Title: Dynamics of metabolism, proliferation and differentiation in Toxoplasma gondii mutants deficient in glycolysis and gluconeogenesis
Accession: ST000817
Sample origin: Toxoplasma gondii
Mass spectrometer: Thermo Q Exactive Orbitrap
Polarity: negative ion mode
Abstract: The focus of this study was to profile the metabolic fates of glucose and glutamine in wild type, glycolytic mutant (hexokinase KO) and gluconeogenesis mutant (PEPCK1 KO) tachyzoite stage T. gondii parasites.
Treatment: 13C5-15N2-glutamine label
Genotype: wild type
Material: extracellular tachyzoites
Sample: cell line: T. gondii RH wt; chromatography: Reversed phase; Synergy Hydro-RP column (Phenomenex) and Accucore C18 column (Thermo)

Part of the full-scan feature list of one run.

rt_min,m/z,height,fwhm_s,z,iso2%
18.56,195.837,4.7e4,9,-,-
18.56,171.834,4.2e4,13,-,-
18.56,154.932,5.0e4,18,-,-
18.56,333.895,3.6e4,11,-,-
18.57,461.289,1.6e5,16,1,-
18.57,217.988,8.8e4,26,-,-
18.57,500.177,7.7e4,24,-,-
18.57,269.967,3.8e4,18,-,-
18.58,173.885,3.9e4,13,-,-
18.58,490.287,1.1e5,16,-,-
18.59,771.595,3.8e4,13,-,-
18.60,308.935,4.0e4,22,-,-
18.60,228.798,3.7e4,8,-,-
18.61,280.940,6.7e4,24,-,-
18.62,388.874,4.6e4,19,-,-
18.62,490.148,4.7e4,33,-,-
18.63,185.845,3.3e5,22,-,-
18.63,152.978,1.5e5,28,-,-
18.63,128.877,1.1e5,23,-,-
18.63,295.966,1.1e5,26,-,-
18.63,378.845,3.9e4,17,-,-
18.64,126.880,1.9e5,21,-,-
18.64,150.982,1.5e5,13,-,-
18.64,143.864,4.6e4,25,-,-
18.64,338.859,4.3e4,18,-,-
18.65,138.859,7.1e4,38,-,-
18.65,172.867,1.3e5,26,-,-
18.65,193.876,3.6e4,12,-,-
18.66,310.858,8.1e4,17,-,-
18.67,210.949,1.0e5,36,-,-
18.67,141.867,7.3e4,21,-,-
18.67,245.984,4.1e4,21,-,-
18.67,320.887,2.1e5,23,1,-
18.67,258.916,7.1e4,26,-,-
18.67,185.949,3.9e4,22,-,-
18.68,167.888,9.9e4,16,-,-
18.68,170.870,2.2e5,25,-,-
18.68,267.971,6.5e4,25,-,-
18.69,181.852,4.2e4,21,-,-
18.70,165.891,1.6e5,17,-,-
18.70,166.832,1.3e5,30,-,-
18.70,187.842,6.4e4,17,-,-
18.72,336.859,6.3e4,21,-,-
18.73,126.904,2.4e5,46,-,-
18.73,144.942,7.1e4,47,-,-
18.74,272.899,5.5e4,31,-,-
18.75,278.903,4.3e4,23,-,-
18.75,278.829,3.6e4,27,-,-
18.75,187.860,9.9e4,24,-,-
18.75,179.980,6.9e4,48,-,-
18.76,182.954,4.7e4,28,-,-
18.76,257.954,4.5e4,11,-,-
18.77,158.846,2.6e5,35,-,-
18.78,163.839,9.1e4,41,-,-
18.78,174.828,6.5e4,5,-,-
18.78,189.857,6.1e4,24,-,-
18.78,191.932,3.8e4,21,-,-
18.79,150.982,1.6e5,6,-,-
18.79,134.987,5.9e4,35,-,-
18.79,180.981,3.6e4,29,-,-
18.80,230.956,2.2e5,47,-,-
18.82,204.956,3.4e4,19,-,-
18.83,150.982,1.6e5,1,-,-
18.85,150.982,1.6e5,2,-,-
18.85,152.978,1.2e5,3,-,-
18.87,258.952,4.5e4,38,-,-
18.88,232.764,5.1e4,30,-,-
18.89,234.761,3.8e4,26,-,-
18.90,150.982,1.6e5,4,-,-
18.90,488.151,5.6e4,33,-,-
18.91,152.978,1.1e5,3,-,-
18.95,150.982,1.2e5,2,-,-
18.95,218.817,5.3e4,28,-,-
18.96,116.927,1.5e5,16,-,-
18.96,152.978,1.1e5,2,-,-
18.97,152.924,3.6e4,29,-,-
18.97,230.766,3.5e4,26,-,-
18.98,244.851,5.1e4,42,-,-
18.99,152.978,9.8e4,3,-,-
19.00,246.848,4.8e4,34,-,-
19.06,152.978,9.0e4,8,-,-
19.07,220.814,4.9e4,31,-,-
19.07,121.028,1.4e5,2,-,-
19.09,123.945,6.3e4,55,-,-
19.10,146.960,1.5e5,8,-,-
19.13,121.028,1.5e5,32,-,-
19.13,137.023,1.2e5,74,-,-
19.15,150.982,1.2e5,2,-,-
19.17,150.982,1.1e5,4,-,-
19.17,152.978,8.4e4,16,-,-
19.23,116.927,1.3e5,4,-,-
19.23,150.982,1.0e5,2,-,-
19.25,146.960,1.3e5,3,-,-
19.30,146.960,1.2e5,4,-,-
19.31,116.927,1.3e5,11,-,-
19.34,150.982,1.1e5,5,-,-
19.38,145.050,8.4e4,15,-,-
19.39,146.960,1.1e5,4,-,-
19.44,146.960,1.0e5,2,-,-
19.44,150.982,9.3e4,10,-,-
19.46,152.978,7.7e4,11,-,-
19.47,146.960,1.0e5,2,-,-
19.53,150.982,8.5e4,1,-,-
19.53,146.960,1.1e5,5,-,-
19.58,146.960,9.4e4,1,-,-
19.61,126.904,1.7e5,7,-,-
19.61,116.927,1.1e5,9,-,-
19.64,146.960,1.0e5,1,-,-
19.65,152.978,6.6e4,8,-,-
19.65,146.960,1.0e5,1,-,-
19.69,126.904,1.7e5,10,-,-
19.69,116.927,1.1e5,3,-,-
19.72,146.960,9.8e4,4,-,-
19.73,128.034,1.1e5,10,-,-
19.74,121.028,1.4e5,18,-,-
19.74,116.927,1.3e5,3,-,-
19.75,131.070,1.2e5,8,-,-
19.76,145.050,7.9e4,18,-,-
19.76,152.978,6.4e4,7,-,-
19.76,146.960,9.5e4,2,-,-
19.80,146.960,9.5e4,3,-,-
19.81,126.904,1.6e5,11,-,-
19.81,116.927,1.1e5,11,-,-
19.85,131.070,1.1e5,1,-,-
19.85,146.960,9.4e4,1,-,-
19.89,146.960,9.1e4,2,-,-
19.91,131.070,1.3e5,5,-,-
19.96,137.023,1.1e5,6,-,-
19.97,128.034,9.9e4,6,-,-
19.97,146.960,9.3e4,2,-,-
